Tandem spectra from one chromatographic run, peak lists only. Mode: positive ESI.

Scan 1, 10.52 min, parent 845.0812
- Tall [>40%]: 845.0843
- Medium [10-40%]: 843.5716
- Short [<10%]: 186.1235	389.2510	447.2944

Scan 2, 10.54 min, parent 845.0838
- Tall [>40%]: 845.0850
- Short [<10%]: 117.0915	157.1138	175.1340	244.1675	365.1042	389.2534	447.2959	505.3338	563.3810	621.4196	679.4673	737.5109	795.5472	842.6085	843.5681

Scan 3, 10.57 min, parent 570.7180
- Tall [>40%]: 570.7177	571.0527
- Medium [10-40%]: 570.0472	570.3839

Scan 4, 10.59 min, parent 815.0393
- Tall [>40%]: 815.0378
- Short [<10%]: 184.0780	792.0340

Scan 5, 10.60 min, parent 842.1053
- Tall [>40%]: 99.0823	115.0752	184.0765	186.1219	389.2528	447.2926	506.3451	561.3523	621.4272	679.4666	737.4989	814.5380	815.0294

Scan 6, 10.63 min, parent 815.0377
- Tall [>40%]: 815.0374
- Short [<10%]: 87.0455	200.1230	203.1289	417.2449	418.2547	475.2832	476.2907	533.3340	591.3690	592.3741	649.4158	707.4628	765.4937	791.5398	792.0300	812.0529	812.5526	813.4700

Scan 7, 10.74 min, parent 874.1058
- Tall [>40%]: 874.1041
- Medium [10-40%]: 872.5960
- Short [<10%]: 175.1305	505.3383

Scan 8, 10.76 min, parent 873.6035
- Tall [>40%]: 873.6039
- Short [<10%]: 117.0908	157.1039	190.9035	233.1747	273.1886	331.2119	389.2470	447.3003	505.3382	563.3846	621.4235	679.4681	737.5070	795.5436	796.5409	843.5586

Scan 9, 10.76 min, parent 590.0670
- Tall [>40%]: 590.0662
- Short [<10%]: 310.3072	311.2542	389.2536	587.5540

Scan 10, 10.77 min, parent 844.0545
- Tall [>40%]: 844.0579
- Short [<10%]: 87.0467	200.1251	261.1678	341.1964	417.2446	496.7657	533.3335	591.3688	649.4138	765.4896	820.5584	821.0567	841.5620

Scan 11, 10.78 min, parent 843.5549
- Tall [>40%]: 843.5558
- Short [<10%]: 87.0449	157.1127	200.1203	399.2372	417.2461	475.2832	521.3820	533.3317	534.3235	591.3757	649.4134	707.4715	765.5070	820.5612	821.0645	821.5392	841.0851	841.5847

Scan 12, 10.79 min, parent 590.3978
- Tall [>40%]: 590.3991
- Short [<10%]: 309.3244	310.3060	521.3779	563.3776	587.5565	588.5589

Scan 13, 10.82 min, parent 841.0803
- Tall [>40%]: 337.2729
- Medium [10-40%]: 263.2359	338.2788	339.2905	599.5047	600.5053	617.5170	618.5111
- Short [<10%]: 87.0465	115.0729	200.1212	229.1432	261.2210	340.2964	417.2448	475.2840	591.3676	649.4099	707.4514	820.5432	821.0602	823.5388

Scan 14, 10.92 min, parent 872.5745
- Tall [>40%]: 872.5769
- Short [<10%]: 197.1154	417.2522	475.2957	476.3036	533.3343	591.3587	649.4188	650.4208	707.4523	823.5497	870.0996	870.6011

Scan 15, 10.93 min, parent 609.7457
- Tall [>40%]: 609.7463
- Short [<10%]: 409.2706	607.3893	607.5248

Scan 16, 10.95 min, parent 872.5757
- Tall [>40%]: 872.5759
- Short [<10%]: 200.1217	206.1418	229.1436	417.2481	475.2878	533.3276	534.3348	591.3749	649.4180	650.4313	707.4542	708.4669	709.4542	765.4916	766.5154	824.5607	850.0734	870.0834	870.5914

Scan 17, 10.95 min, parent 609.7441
- Tall [>40%]: 609.7472
- Short [<10%]: 310.3181	563.5467	607.5315

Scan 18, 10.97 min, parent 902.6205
- Tall [>40%]: 902.6235
- Short [<10%]: 117.0906	157.1231	186.1252	233.1714	505.3362	621.4183	679.4697	737.5133	795.5579	853.5829	872.5851	873.0723	900.6414

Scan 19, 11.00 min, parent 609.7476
- Tall [>40%]: 609.7468
- Short [<10%]: 87.0463	177.1210	282.2788	389.2515	409.2633	447.2901	505.3301	563.3854	607.5306

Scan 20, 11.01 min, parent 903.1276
- Tall [>40%]: 903.1245
- Short [<10%]: 157.1052	186.1254	505.3383	563.3886	621.4206	622.4289	679.4642	737.5015	795.5501	873.0742	901.5955

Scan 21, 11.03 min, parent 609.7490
- Tall [>40%]: 609.7460
- Short [<10%]: 365.1097	505.3298	563.3792	607.2838	607.3329	607.5284

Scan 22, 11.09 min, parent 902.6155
- Tall [>40%]: 902.6144
- Short [<10%]: 87.0452	200.1246	533.3306	591.3744	650.4138	879.0847	899.1200	899.6070	900.1189

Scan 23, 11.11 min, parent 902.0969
- Tall [>40%]: 902.0990
- Short [<10%]: 117.0871	475.2888	533.3228	591.3685	592.3835	649.4146	707.4493	765.4966	823.5447	899.6249	900.3104

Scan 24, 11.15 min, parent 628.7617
- Tall [>40%]: 628.7602
- Short [<10%]: 505.3344	513.2524	625.2990	625.3821

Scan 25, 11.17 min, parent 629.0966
- Tall [>40%]: 629.0952
- Short [<10%]: 525.3640	563.3982	621.4368	627.3825

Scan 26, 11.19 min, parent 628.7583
- Tall [>40%]: 628.7587
- Short [<10%]: 375.2563	467.3086	467.8080	505.3364	625.3055	625.3862	626.3090

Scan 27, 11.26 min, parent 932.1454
- Tall [>40%]: 930.6169	932.1442
- Short [<10%]: 117.0917	621.4171

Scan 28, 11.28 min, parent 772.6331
- Tall [>40%]: 592.5669
- Medium [10-40%]: 282.2810	593.5690	610.5764	611.5814
- Short [<10%]: 264.2669	328.3232	574.5532	594.5692

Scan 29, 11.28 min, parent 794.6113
- Tall [>40%]: 794.6135
- Short [<10%]: 793.5016	794.5011

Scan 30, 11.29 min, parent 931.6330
- Tall [>40%]: 931.6328
- Short [<10%]: 87.0432	200.1187	417.2458	533.3338	591.3765	649.4080	679.4548	765.5033	882.5716	928.6299

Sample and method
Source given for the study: food metagenome
Acquired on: maXis
Preparation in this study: Global FoodOmics ethanol extraction; C18 reversed-phase UHPLC; Bruker maXis Impact QTOF, positive polarity data-dependent LC-MS/MS.
This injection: food type: Blueberries_raw; setting: food; extract: ethanol; material: blueberry, organic, Costco (1/4 of one); method: C18 RP-UHPLC, positive mode, Bruker maXis Impact
Project: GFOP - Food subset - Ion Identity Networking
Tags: GFOP, Food, FoodOmics, untargeted metabolomics
MassIVE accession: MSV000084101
